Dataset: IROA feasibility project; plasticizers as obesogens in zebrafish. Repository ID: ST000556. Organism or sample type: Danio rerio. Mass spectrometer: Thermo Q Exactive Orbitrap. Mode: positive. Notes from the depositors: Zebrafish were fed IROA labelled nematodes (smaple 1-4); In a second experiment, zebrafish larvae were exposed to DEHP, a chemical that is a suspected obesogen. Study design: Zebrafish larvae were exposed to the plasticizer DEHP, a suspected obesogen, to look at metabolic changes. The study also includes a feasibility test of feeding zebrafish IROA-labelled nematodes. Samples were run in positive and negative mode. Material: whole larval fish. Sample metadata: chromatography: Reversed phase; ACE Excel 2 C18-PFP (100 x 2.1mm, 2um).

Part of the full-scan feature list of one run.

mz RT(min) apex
89.507 11.15 1.2e5
311.145 11.15 1.6e5
181.041 11.16 2.3e5
169.533 11.16 7.4e4
224.063 11.16 7.1e4
90.507 11.16 5.7e4
82.022 11.17 1.6e5
160.527 11.17 8.2e4
157.122 11.17 5.2e4
171.138 11.17 9.0e4
172.169 11.18 3.5e5
318.130 11.18 2.6e5
178.035 11.18 1.1e5
312.141 11.18 7.2e4
179.070 11.18 5.2e4
293.171 11.19 1.2e5
271.190 11.19 5.1e4
149.521 11.19 5.0e4
160.034 11.19 5.5e4
82.022 11.20 1.3e5
369.189 11.20 9.5e4
341.157 11.20 6.9e4
90.507 11.22 5.1e4
155.106 11.23 1.2e5
73.532 11.23 6.0e4
109.076 11.23 5.7e4
168.086 11.27 6.1e4
215.163 11.27 3.0e5
237.145 11.27 2.9e5
197.153 11.27 1.6e5
195.174 11.29 4.6e4
89.507 11.29 1.3e5
82.022 11.30 1.5e5
178.035 11.30 9.3e4
90.507 11.30 5.0e4
312.141 11.30 4.9e4
90.550 11.30 4.7e4
201.112 11.31 5.0e4
102.063 11.31 7.1e4
166.097 11.32 2.1e5
123.049 11.33 1.1e5
90.506 11.33 5.6e4
83.517 11.33 5.4e4
307.150 11.33 4.5e4
82.022 11.33 1.4e5
102.007 11.33 8.2e4
268.187 11.34 6.9e4
89.507 11.34 1.2e5
223.096 11.35 1.2e5
102.061 11.35 6.8e4
281.171 11.35 8.6e4
141.127 11.35 4.7e4
266.151 11.36 8.5e4
90.548 11.36 4.8e4
169.122 11.36 7.4e4
102.008 11.36 7.2e4
90.507 11.36 5.6e4
356.279 11.37 1.2e5
165.113 11.39 5.7e4
89.507 11.39 1.2e5
163.093 11.40 6.0e4
205.179 11.40 9.9e4
273.253 11.40 7.4e4
369.189 11.40 6.4e4
331.248 11.40 5.3e4
215.163 11.41 7.8e4
225.195 11.41 2.4e5
353.229 11.41 6.8e4
83.517 11.41 5.8e4
211.169 11.41 4.6e4
345.112 11.42 1.6e5
181.122 11.42 1.1e5
133.520 11.42 1.0e5
245.059 11.42 5.5e4
311.196 11.42 5.2e4
145.530 11.42 3.5e5
223.096 11.42 3.4e5
232.058 11.42 1.9e5
569.218 11.42 1.7e5
144.048 11.42 1.6e5
361.614 11.42 1.1e5
389.645 11.42 8.7e4
304.094 11.42 6.4e4
277.143 11.42 6.0e4
167.143 11.42 4.9e4
597.216 11.42 2.3e5
289.049 11.42 1.9e5
124.515 11.42 1.1e5
142.525 11.42 1.0e5
330.076 11.42 8.9e4
187.126 11.42 8.4e4
156.070 11.42 8.2e4
417.678 11.42 5.5e4
878.308 11.42 5.1e4
145.562 11.42 4.7e4
132.039 11.43 3.9e5
152.552 11.43 3.3e5
185.060 11.43 2.5e5
77.038 11.43 2.0e5
144.563 11.43 2.0e5
333.583 11.43 1.9e5
192.065 11.43 1.9e5
123.033 11.43 1.9e5
141.044 11.43 1.8e5
190.086 11.43 1.8e5
834.347 11.43 1.3e5
148.076 11.43 1.3e5
79.054 11.43 1.1e5
386.138 11.43 1.1e5
205.573 11.43 1.0e5
856.327 11.43 9.6e4
884.329 11.43 9.5e4
147.025 11.43 7.0e4
167.537 11.43 6.6e4
369.111 11.43 6.5e4
104.062 11.43 6.5e4
413.101 11.43 6.3e4
862.345 11.43 5.5e4
156.030 11.43 5.3e4
135.558 11.43 5.0e4
132.540 11.43 5.0e4
107.049 11.43 2.1e5
91.053 11.43 1.7e5
249.563 11.43 1.3e5
151.533 11.43 1.3e5
186.054 11.43 1.2e5
257.081 11.43 9.5e4
121.077 11.43 6.1e4
98.096 11.43 6.0e4
166.545 11.43 5.5e4
469.164 11.43 5.3e4
550.241 11.43 5.2e4
118.065 11.43 1.9e5
171.137 11.43 9.6e4
90.507 11.43 6.7e4
636.223 11.43 5.0e4
157.553 11.43 4.6e4
74.023 11.43 4.6e4
169.086 11.44 4.5e4
614.245 11.44 2.1e5
89.507 11.44 1.1e5
84.044 11.44 4.8e4
88.023 11.44 2.1e5
84.057 11.44 6.1e4
204.565 11.44 6.0e4
608.224 11.44 5.3e4
226.559 11.45 2.1e5
248.555 11.45 1.8e5
317.195 11.45 9.8e4
271.068 11.45 8.1e4
339.176 11.45 7.4e4
144.081 11.45 1.3e5
304.141 11.45 8.0e4
73.532 11.45 6.0e4
132.081 11.45 2.2e5
653.256 11.45 1.4e5
343.106 11.45 1.4e5
171.038 11.45 1.1e5
203.081 11.45 1.0e5
150.525 11.45 8.0e4
185.627 11.45 5.6e4
115.053 11.45 4.8e4
144.020 11.45 4.6e4
142.539 11.46 2.3e5
631.275 11.46 2.1e5
187.087 11.46 2.1e5
246.065 11.46 1.8e5
117.057 11.46 1.2e5
108.536 11.46 8.6e4
349.112 11.46 6.7e4
224.070 11.46 6.4e4
170.059 11.46 6.2e4
609.293 11.46 5.9e4
143.072 11.46 5.7e4
163.544 11.46 4.9e4
111.541 11.46 3.1e5
336.192 11.46 2.7e5
328.060 11.46 2.0e5
268.060 11.46 1.6e5
147.068 11.46 1.0e5
261.086 11.46 5.9e4
74.024 11.46 5.0e4
175.576 11.46 4.6e4
389.102 11.46 4.5e4
384.123 11.46 1.2e5
90.507 11.46 5.9e4
183.565 11.46 5.6e4
84.058 11.46 5.3e4
674.507 11.46 4.6e4
407.299 11.48 5.2e4
424.327 11.49 1.7e5
97.076 11.49 8.2e4
257.024 11.49 5.1e4
429.282 11.49 6.1e4
73.532 11.49 5.2e4
90.507 11.50 5.5e4
301.074 11.50 3.7e5
79.018 11.51 2.5e5
98.984 11.51 9.5e4
436.255 11.51 5.8e4
245.174 11.52 1.4e5
83.517 11.52 5.2e4
143.997 11.52 2.5e5
227.164 11.52 6.5e4
102.061 11.53 7.4e4
251.127 11.53 4.7e4
90.548 11.53 4.7e4
102.008 11.53 6.5e4
151.075 11.54 1.7e5
195.137 11.54 6.8e4
89.507 11.54 1.1e5
172.169 11.55 6.8e4
193.974 11.55 5.0e4
103.037 11.56 5.4e4
343.295 11.57 1.3e5
169.159 11.57 7.8e4
376.200 11.58 2.6e5
392.226 11.58 9.6e4
397.183 11.58 6.8e4
229.143 11.59 8.8e4
90.507 11.59 5.2e4
272.221 11.60 4.7e4
89.507 11.61 1.1e5
137.132 11.62 1.3e5
186.019 11.62 5.0e4
83.517 11.64 4.7e4
289.237 11.64 9.0e4
145.122 11.64 8.6e4
90.507 11.64 5.5e4
73.065 11.64 6.1e4
169.122 11.64 5.2e4
295.227 11.65 3.5e5
354.232 11.65 6.9e4
111.522 11.65 6.0e4
255.158 11.66 1.4e5
241.203 11.66 4.6e4
102.007 11.66 7.0e4
272.185 11.66 5.0e4
353.228 11.67 3.3e5
205.614 11.67 2.4e5
313.236 11.67 3.0e5
185.114 11.67 6.3e4
73.532 11.68 5.4e4
348.201 11.68 2.0e5
353.155 11.68 1.1e5
113.059 11.68 7.3e4
225.147 11.69 1.6e5
109.101 11.73 5.5e4
92.522 11.74 1.8e5
90.505 11.74 5.0e4
155.107 11.74 1.4e5
247.130 11.74 5.1e4
89.507 11.78 1.0e5
295.190 11.78 8.5e4
213.148 11.78 1.1e5
79.018 11.81 2.4e5
309.130 11.81 1.8e5
89.507 11.81 1.1e5
837.256 11.81 5.2e4
113.059 11.81 1.0e5
304.175 11.81 1.1e5
102.061 11.82 6.6e4
172.169 11.84 6.7e4
317.150 11.87 1.2e5
209.154 11.87 1.2e5
261.087 11.87 5.4e4
90.507 11.88 5.7e4
188.061 11.90 8.0e4
102.062 11.90 5.4e4
483.372 11.91 5.7e4
89.507 11.92 8.8e4
186.185 11.92 6.0e4
465.340 11.92 5.4e4
79.018 11.93 2.3e5
482.370 11.93 2.0e5
171.138 11.93 1.3e5
157.122 11.97 1.2e5
139.111 11.97 9.7e4
169.159 11.98 7.3e4
79.018 12.00 2.1e5
229.179 12.00 4.6e4
293.174 12.02 5.1e4
255.158 12.02 6.6e4
259.190 12.02 5.5e4
82.022 12.02 9.3e4
79.018 12.03 2.1e5
89.507 12.04 9.2e4
367.332 12.04 7.0e4
79.018 12.05 2.2e5
172.169 12.06 1.6e5
82.022 12.07 9.9e4
73.532 12.08 5.3e4
89.507 12.09 1.0e5
185.153 12.09 6.2e4
209.190 12.10 7.4e4
183.138 12.10 5.3e4
181.086 12.11 7.2e4
219.138 12.11 7.1e4
219.606 12.12 1.1e5
262.143 12.12 3.1e5
203.107 12.12 2.3e5
156.042 12.12 1.8e5
199.093 12.12 9.2e4
328.212 12.12 8.4e4
161.096 12.12 7.3e4
216.096 12.17 7.8e4
333.166 12.18 1.7e5
89.507 12.19 8.8e4
153.127 12.19 5.4e4
209.154 12.20 2.6e5
317.279 12.20 5.6e4
135.080 12.21 1.2e5
309.169 12.22 9.6e4
79.018 12.22 2.0e5
227.200 12.23 8.2e4
285.205 12.24 6.4e4
89.507 12.25 9.4e4
102.060 12.28 5.1e4
90.506 12.29 4.6e4
89.507 12.29 8.6e4
295.190 12.29 7.1e4
540.411 12.30 1.9e5
318.300 12.30 1.2e5
79.018 12.31 1.8e5
541.413 12.32 5.7e4
90.507 12.32 5.0e4
89.507 12.33 8.2e4
171.138 12.34 2.0e5
413.289 12.34 1.3e5
82.022 12.34 8.6e4
373.293 12.34 7.4e4
391.306 12.34 5.7e4
355.283 12.34 4.7e4
102.006 12.35 4.8e4
79.018 12.36 1.8e5
255.195 12.36 9.3e4
277.177 12.36 7.7e4
183.174 12.36 5.3e4
350.988 12.36 6.3e4
239.162 12.36 5.0e4
111.117 12.37 1.2e5
331.002 12.37 9.0e4
327.006 12.37 2.9e5
290.268 12.37 7.5e4
348.989 12.37 6.5e4
186.221 12.39 1.7e5
245.077 12.41 2.6e5
149.023 12.41 1.7e5
163.133 12.42 1.7e5
359.238 12.42 1.4e5
103.075 12.43 5.4e4
131.533 12.44 5.1e4
327.006 12.45 9.7e4
191.143 12.46 2.7e5
213.148 12.46 1.3e5
195.137 12.46 7.8e4
194.118 12.46 5.7e4
79.018 12.47 1.8e5
89.507 12.47 7.7e4
376.201 12.50 1.8e5
79.018 12.50 1.8e5
311.185 12.51 1.3e5
235.132 12.51 5.5e4
89.507 12.52 7.3e4
79.018 12.53 1.8e5
405.285 12.54 5.9e4
423.296 12.54 5.7e4
228.120 12.54 2.7e5
414.214 12.54 1.5e5
419.302 12.54 9.2e4
768.542 12.54 8.8e4
434.310 12.54 8.6e4
773.497 12.54 8.0e4
89.507 12.56 7.8e4
111.117 12.58 3.6e5
200.201 12.58 1.9e5
193.122 12.58 1.4e5
217.180 12.58 1.0e5
79.018 12.60 1.6e5
526.293 12.60 7.7e4
244.262 12.61 1.3e5
181.122 12.61 1.1e5
241.142 12.61 8.1e4
89.507 12.63 7.8e4
279.192 12.63 6.0e4
257.210 12.63 5.9e4
357.120 12.63 5.3e4
502.290 12.64 1.8e5
202.085 12.64 8.0e4
341.146 12.64 3.5e5
263.102 12.64 3.1e5
478.292 12.64 6.0e4
364.223 12.64 4.8e4
272.257 12.65 2.4e5
79.018 12.65 1.6e5
598.449 12.65 1.1e5
85.101 12.65 5.8e4
295.190 12.68 3.0e5
330.227 12.68 7.8e4
217.104 12.68 5.6e4
